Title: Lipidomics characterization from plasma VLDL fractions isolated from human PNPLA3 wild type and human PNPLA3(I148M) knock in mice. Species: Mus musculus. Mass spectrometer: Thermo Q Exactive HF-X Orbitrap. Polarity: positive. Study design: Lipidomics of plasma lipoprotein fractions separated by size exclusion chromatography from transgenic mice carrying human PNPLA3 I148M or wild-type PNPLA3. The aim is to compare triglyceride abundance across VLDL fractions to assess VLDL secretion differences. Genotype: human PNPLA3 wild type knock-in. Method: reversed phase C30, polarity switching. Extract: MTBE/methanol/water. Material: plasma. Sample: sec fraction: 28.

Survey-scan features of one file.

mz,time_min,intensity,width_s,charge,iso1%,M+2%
341.266,13.12,1.9e5,3,-,-,-
310.235,13.12,1.8e5,5,-,-,-
323.145,13.12,1.8e5,6,-,-,-
637.625,13.12,1.8e5,7,-,-,-
409.255,13.12,1.7e5,5,-,-,-
331.112,13.12,1.7e5,7,-,-,-
261.110,13.13,6.7e5,13,-,-,-
205.130,13.13,3.1e5,12,-,-,-
859.760,13.13,3.0e5,11,-,-,-
786.684,13.13,2.9e5,10,-,-,-
279.218,13.13,2.9e5,11,-,-,-
213.196,13.13,2.4e5,11,-,-,-
413.266,13.13,2.3e5,8,-,-,-
667.662,13.13,2.3e5,11,-,-,-
680.577,13.13,2.3e5,8,-,-,-
406.329,13.13,2.3e5,6,-,-,-
251.150,13.13,2.2e5,9,-,-,-
411.351,13.13,2.1e5,8,-,-,-
267.181,13.13,2.1e5,12,-,-,-
207.160,13.13,2.0e5,10,-,-,-
230.248,13.13,2.0e5,11,-,-,-
260.135,13.13,1.9e5,9,-,-,-
309.228,13.13,1.8e5,6,-,-,-
374.303,13.13,1.8e5,4,-,-,-
243.157,13.13,1.8e5,6,-,-,-
276.119,13.13,1.7e5,10,-,-,-
717.589,13.15,1.0e6,9,1,45,-
323.298,13.15,2.9e5,15,-,-,-
240.115,13.15,2.8e5,11,-,-,-
213.160,13.15,2.6e5,10,-,-,-
269.065,13.15,2.4e5,13,-,-,-
281.122,13.15,2.2e5,9,-,-,-
672.525,13.15,2.1e5,14,-,-,-
363.311,13.15,2.1e5,8,-,-,-
299.110,13.15,2.1e5,7,-,-,-
253.202,13.15,2.0e5,9,-,-,-
512.301,13.15,1.8e5,9,-,-,-
277.141,13.15,1.7e5,5,-,-,-
738.506,13.16,3.9e5,3,-,-,-
399.308,13.16,2.4e5,7,-,-,-
767.081,13.18,3.5e5,5,2,88,-
818.566,13.19,2.1e5,8,-,-,-
251.186,13.19,2.1e5,14,-,-,-
339.139,13.19,2.1e5,13,-,-,-
764.603,13.21,6.0e5,10,2,75,-
911.555,13.21,5.2e5,10,-,-,-
498.400,13.21,2.5e5,69,-,-,-
336.326,13.21,2.3e5,61,-,-,-
798.656,13.22,2.9e5,8,-,-,-
931.529,13.22,2.8e5,10,-,-,-
384.347,13.22,2.5e5,7,-,-,-
265.091,13.22,2.2e5,14,-,-,-
388.254,13.22,1.9e5,12,-,-,-
600.469,13.24,5.2e5,176,-,-,-
333.188,13.24,4.6e5,21,-,-,-
925.515,13.24,3.6e5,10,-,-,-
226.400,13.24,2.7e5,8,-,-,-
226.394,13.24,2.6e5,8,-,-,-
751.601,13.25,7.1e5,11,-,-,-
226.150,13.25,4.7e5,7,-,-,-
224.797,13.25,4.6e5,12,-,-,-
265.003,13.25,1.8e5,19,-,-,-
226.143,13.27,6.0e5,9,-,-,-
797.651,13.27,5.2e5,10,-,-,-
224.792,13.27,4.6e5,15,-,-,-
753.994,13.27,4.5e5,10,-,-,-
319.172,13.27,4.3e5,15,-,-,-
331.172,13.27,3.9e5,27,-,-,-
703.658,13.27,3.5e5,10,-,-,-
688.521,13.27,2.9e5,47,-,-,-
243.109,13.27,2.7e5,47,-,-,-
716.556,13.27,2.7e5,43,-,-,-
257.124,13.27,2.6e5,64,-,-,-
341.305,13.27,2.2e5,10,-,-,-
700.607,13.28,3.0e5,67,-,-,-
202.147,13.28,1.8e5,10,-,-,-
780.090,13.29,3.7e5,15,2,89,-
828.624,13.29,3.5e5,9,-,-,-
411.770,13.31,2.4e5,9,-,-,-
202.142,13.31,1.9e5,12,-,-,-
822.542,13.32,2.3e5,8,-,-,-
768.549,13.32,1.9e5,4,-,-,-
814.572,13.34,4.2e5,11,1,54,-
860.618,13.34,3.8e5,12,-,-,-
277.128,13.34,2.2e5,44,-,-,-
830.567,13.35,7.9e5,10,1,52,-
813.611,13.35,7.5e5,13,-,-,-
840.589,13.35,3.4e5,8,1,60,-
246.128,13.35,3.0e5,60,-,-,-
847.604,13.35,2.2e5,5,-,-,-
363.311,13.35,2.2e5,37,-,-,-
585.477,13.35,1.8e5,26,-,-,-
770.510,13.37,6.2e5,7,1,45,-
367.325,13.37,3.1e5,41,-,-,-
231.145,13.37,2.6e5,40,-,-,-
930.609,13.37,2.3e5,5,-,-,-
313.198,13.37,1.8e5,35,-,-,-
614.484,13.38,6.5e5,82,-,-,-
474.390,13.38,4.6e5,37,-,-,-
244.191,13.38,4.0e5,70,-,-,-
